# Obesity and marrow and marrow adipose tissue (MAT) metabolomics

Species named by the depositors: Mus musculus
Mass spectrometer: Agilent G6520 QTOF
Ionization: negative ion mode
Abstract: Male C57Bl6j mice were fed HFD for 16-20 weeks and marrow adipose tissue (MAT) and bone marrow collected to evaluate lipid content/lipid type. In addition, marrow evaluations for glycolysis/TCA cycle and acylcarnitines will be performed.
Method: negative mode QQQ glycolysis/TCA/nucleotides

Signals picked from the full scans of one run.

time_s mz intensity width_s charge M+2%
1886 488.279 1.2e3 20 - -
1886 372.137 7.9e2 26 - -
1887 288.073 1.2e3 7 - -
1889 276.053 1.3e3 88 - -
1889 504.287 7.6e2 21 - -
1889 269.249 7.5e2 59 - -
1890 356.995 1.1e3 10 - -
1891 275.104 9.6e2 13 - -
1891 390.131 7.7e2 24 - -
1891 332.142 7.6e2 10 - -
1893 444.978 1.0e3 71 - -
1894 194.910 1.1e3 58 - -
1894 280.987 1.0e3 48 - -
1894 241.218 9.2e2 22 - -
1895 329.098 1.1e3 13 - -
1895 260.924 8.7e2 11 - -
1895 317.098 7.8e2 16 - -
1897 325.186 1.4e3 82 - -
1898 356.997 1.2e3 141 - -
1898 291.101 9.0e2 39 - -
1899 309.106 8.3e2 42 - -
1900 331.102 1.1e3 31 - -
1900 191.022 9.7e2 50 - -
1901 329.926 1.2e3 136 - -
1903 474.245 7.9e2 18 - -
1904 486.258 1.2e3 11 - -
1904 219.848 9.3e2 73 - -
1905 275.108 1.1e3 5 - -
1905 260.922 9.9e2 11 - -
1905 250.047 9.5e2 13 - -
1906 134.893 1.4e3 43 - -
1906 253.022 1.0e3 9 - -
1906 331.923 8.1e2 48 - -
1907 415.182 8.8e2 14 - -
1907 516.273 8.3e2 14 - -
1910 472.252 1.0e3 31 - -
1910 270.926 8.0e2 7 - -
1911 486.252 1.0e3 7 - -
1913 331.097 9.4e2 17 - -
1914 488.282 1.3e3 32 - -
